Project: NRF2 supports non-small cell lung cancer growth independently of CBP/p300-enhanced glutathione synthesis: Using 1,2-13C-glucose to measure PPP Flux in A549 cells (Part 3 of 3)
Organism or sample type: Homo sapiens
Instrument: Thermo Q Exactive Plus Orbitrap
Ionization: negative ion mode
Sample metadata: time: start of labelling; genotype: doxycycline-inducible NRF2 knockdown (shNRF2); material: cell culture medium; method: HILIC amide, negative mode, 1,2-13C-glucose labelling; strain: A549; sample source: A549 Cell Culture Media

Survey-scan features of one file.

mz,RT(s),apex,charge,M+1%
116.933,418,3.6e5,-,-
136.990,419,6.6e5,-,-
125.899,419,1.3e5,-,-
172.949,420,1.2e5,-,-
137.026,420,1.1e5,-,-
125.899,420,1.4e5,-,-
154.994,421,1.7e5,-,-
76.969,421,1.6e5,-,-
155.063,421,1.3e5,-,-
96.968,421,9.9e5,-,-
116.933,421,3.4e5,-,-
116.968,421,1.7e5,-,-
125.899,421,1.6e5,-,-
116.923,421,1.5e5,-,-
172.949,421,1.3e5,-,-
173.031,421,1.1e5,-,-
123.901,422,4.3e5,-,-
155.005,422,2.4e5,-,-
155.009,422,1.3e5,-,-
116.933,423,3.5e5,-,-
137.026,424,1.0e5,-,-
116.930,424,2.8e5,-,-
172.884,424,1.1e5,-,-
116.886,425,1.7e5,-,-
137.939,425,1.1e6,1,4
123.901,425,4.3e5,-,-
116.933,425,3.8e5,-,-
76.969,426,1.4e5,-,-
276.932,426,8.4e4,-,-
125.899,426,1.8e5,-,-
337.898,426,8.1e4,-,-
155.063,426,1.2e5,-,-
172.949,426,1.1e5,-,-
99.924,426,1.7e5,-,-
173.030,426,9.8e4,-,-
154.994,427,1.7e5,-,-
116.923,427,1.4e5,-,-
137.939,427,1.1e6,-,-
172.950,427,1.1e5,-,-
448.846,427,8.0e4,-,-
76.969,428,1.8e5,-,-
114.933,428,1.0e6,-,-
242.103,428,8.2e4,-,-
134.046,428,1.4e6,-,-
154.938,428,1.4e5,-,-
99.924,429,1.8e5,-,-
125.899,429,1.7e5,-,-
173.031,429,1.0e5,-,-
155.063,429,1.3e5,-,-
116.968,430,1.6e5,-,-
60.031,430,1.5e5,-,-
60.014,430,1.1e5,-,-
99.924,430,2.4e5,-,-
76.969,430,1.6e5,-,-
116.930,430,3.4e5,-,-
116.933,431,4.0e5,-,-
125.899,432,1.8e5,-,-
137.939,433,1.1e6,-,-
334.993,433,1.0e5,-,-
137.026,433,1.0e5,-,-
116.886,433,1.8e5,-,-
116.923,433,1.6e5,-,-
76.969,433,1.5e5,-,-
125.899,433,1.6e5,-,-
60.001,433,1.5e5,-,-
172.884,433,1.1e5,-,-
511.092,433,8.5e4,-,-
60.019,434,1.9e5,-,-
137.026,435,1.1e5,-,-
114.934,435,1.0e6,-,-
116.933,435,4.0e5,-,-
62.003,435,2.2e5,-,-
116.968,435,1.7e5,-,-
155.063,435,1.5e5,-,-
173.031,435,1.1e5,-,-
125.899,435,1.7e5,-,-
172.949,435,1.2e5,-,-
99.924,436,1.8e5,-,-
116.933,437,3.8e5,-,-
116.922,437,1.4e5,-,-
116.933,437,3.7e5,-,-
76.969,437,1.6e5,-,-
116.968,438,1.6e5,-,-
155.063,438,1.3e5,-,-
173.030,438,1.0e5,-,-
125.899,438,1.7e5,-,-
268.094,438,8.2e4,-,-
99.924,439,1.7e5,-,-
116.886,439,1.7e5,-,-
96.968,439,8.3e5,-,-
76.969,439,1.7e5,-,-
154.938,439,1.4e5,-,-
116.933,440,3.8e5,-,-
116.931,440,1.4e5,-,-
383.066,440,1.4e5,2,50
134.046,441,1.4e6,-,-
123.901,441,4.7e5,-,-
154.939,441,1.3e5,-,-
228.004,441,8.1e4,-,-
125.899,441,2.0e5,-,-
116.887,441,1.5e5,-,-
282.545,441,1.1e5,-,-
99.019,441,1.0e5,-,-
172.885,441,9.9e4,-,-
99.924,441,2.3e5,-,-
243.033,441,1.2e5,-,-
116.923,442,1.5e5,-,-
169.876,442,1.0e5,-,-
116.933,442,4.3e5,-,-
116.968,442,1.8e5,-,-
202.025,442,1.6e5,-,-
155.063,442,1.5e5,-,-
173.031,442,1.1e5,-,-
137.026,442,9.9e4,-,-
122.024,443,8.2e4,-,-
116.886,443,1.6e5,-,-
125.899,444,1.8e5,-,-
116.923,444,1.5e5,-,-
172.949,444,1.3e5,-,-
137.026,444,1.0e5,-,-
172.951,444,9.0e4,-,-
99.924,444,2.1e5,-,-
155.063,444,1.5e5,-,-
154.941,444,8.3e4,-,-
118.926,445,6.2e5,-,-
62.003,445,2.2e5,-,-
173.031,445,1.1e5,-,-
116.968,445,1.6e5,-,-
76.969,446,2.1e5,-,-
61.971,446,2.2e5,-,-
125.899,447,1.8e5,-,-
243.368,447,8.0e4,-,-
116.933,447,4.1e5,-,-
137.939,447,1.1e6,-,-
384.972,447,8.2e4,-,-
337.898,447,8.0e4,-,-
155.063,448,1.4e5,-,-
154.941,448,8.2e4,-,-
116.968,448,1.8e5,-,-
116.923,448,1.5e5,-,-
186.933,449,8.4e4,-,-
116.933,449,4.1e5,-,-
137.026,449,1.0e5,-,-
76.968,450,1.8e5,-,-
125.899,450,2.4e5,-,-
99.924,450,1.9e5,-,-
226.875,450,8.6e4,-,-
173.030,450,1.1e5,-,-
172.963,451,1.2e5,-,-
377.731,451,8.3e4,-,-
123.901,451,5.6e5,-,-
116.923,451,1.6e5,-,-
268.094,451,1.0e5,-,-
116.886,451,1.7e5,-,-
383.066,451,9.9e4,-,-
316.927,451,8.2e4,-,-
116.923,452,1.4e5,-,-
172.949,452,1.1e5,-,-
155.063,452,1.4e5,-,-
125.899,453,1.8e5,-,-
116.968,453,1.7e5,-,-
173.030,453,1.0e5,-,-
60.031,453,1.5e5,-,-
137.026,453,9.0e4,-,-
280.997,453,8.3e4,-,-
76.969,454,1.6e5,-,-
80.973,454,9.6e4,-,-
127.075,455,8.9e4,-,-
116.923,455,1.6e5,-,-
172.949,455,1.2e5,-,-
169.876,455,1.1e5,-,-
155.063,456,1.4e5,-,-
99.924,456,1.8e5,-,-
116.968,456,1.7e5,-,-
137.939,456,1.1e6,-,-
142.019,456,3.0e5,-,-
116.933,457,4.3e5,-,-
125.899,457,2.3e5,-,-
137.026,457,1.1e5,-,-
172.886,457,7.9e4,-,-
60.019,457,2.2e5,-,-
116.923,458,1.6e5,-,-
173.031,458,1.2e5,-,-
99.924,458,2.2e5,-,-
116.933,459,4.5e5,-,-
142.019,459,2.2e5,-,-
125.899,459,1.7e5,-,-
61.019,459,1.4e5,-,-
383.317,459,1.1e5,-,-
172.949,459,1.1e5,-,-
226.875,459,8.5e4,-,-
125.899,460,2.2e5,-,-
76.969,460,1.7e5,-,-
155.063,460,1.4e5,-,-
116.968,461,1.7e5,-,-
173.030,461,1.0e5,-,-
218.999,461,1.0e5,-,-
116.933,462,4.4e5,-,-
154.938,462,1.5e5,-,-
372.866,462,1.1e5,-,-
250.025,462,8.0e4,-,-
381.009,462,8.1e4,-,-
95.980,463,9.0e4,-,-
116.923,463,1.6e5,-,-
143.020,463,8.9e4,-,-
142.019,463,2.7e5,-,-
76.968,463,1.9e5,-,-
383.066,463,1.2e5,-,-
99.924,464,2.2e5,-,-
61.989,464,1.0e5,-,-
282.545,464,9.7e4,-,-
61.971,464,2.3e5,-,-
125.899,464,2.0e5,-,-
116.886,464,1.8e5,-,-
60.019,464,2.3e5,-,-
137.026,464,1.1e5,-,-
76.969,465,1.6e5,-,-
154.993,465,1.8e5,-,-
116.968,465,1.7e5,-,-
116.923,465,1.5e5,-,-
62.003,465,2.4e5,-,-
60.031,465,1.5e5,-,-
155.063,465,1.3e5,-,-
173.030,465,1.0e5,-,-
123.901,466,5.0e5,-,-
116.923,466,1.8e5,-,-
125.899,466,1.6e5,-,-
137.026,466,9.2e4,-,-
422.900,466,9.8e4,-,-
155.004,467,3.1e5,-,-
114.933,467,1.1e6,-,-
172.949,467,1.3e5,-,-
116.933,467,4.1e5,-,-
377.062,467,2.0e5,-,-
169.876,468,1.0e5,-,-
103.955,468,8.2e4,-,-
116.968,468,1.7e5,-,-
155.063,468,1.4e5,-,-
173.031,468,1.1e5,-,-
125.899,469,1.8e5,-,-
116.923,469,1.5e5,-,-
383.317,469,1.2e5,-,-
172.950,469,1.1e5,-,-
76.969,469,1.5e5,-,-
142.019,470,2.0e5,-,-
137.026,470,1.1e5,-,-
125.899,471,1.7e5,-,-
116.933,471,4.4e5,-,-
99.924,471,2.1e5,-,-
76.969,471,1.7e5,-,-
125.899,472,2.1e5,-,-
116.923,472,1.6e5,-,-
116.933,473,4.7e5,-,-
155.063,473,1.4e5,-,-
116.968,473,1.7e5,-,-
173.030,473,1.1e5,-,-
125.899,473,1.9e5,-,-
137.939,474,1.1e6,-,-
118.926,474,6.6e5,-,-
116.933,474,4.9e5,-,-
116.923,474,1.5e5,-,-
168.980,474,9.2e4,-,-
115.039,474,5.0e5,-,-
137.026,475,1.1e5,-,-
76.969,476,1.9e5,-,-
154.941,476,8.2e4,-,-
116.968,476,1.7e5,-,-
61.986,476,1.6e5,-,-
155.063,476,1.4e5,-,-
62.003,476,2.3e5,-,-
173.031,476,1.1e5,-,-
116.933,477,4.3e5,-,-
116.923,477,1.7e5,-,-
282.545,477,8.4e4,-,-
116.933,478,4.8e5,-,-
61.971,478,2.4e5,-,-
116.886,478,1.7e5,-,-
76.969,478,1.5e5,-,-
137.026,478,1.3e5,-,-
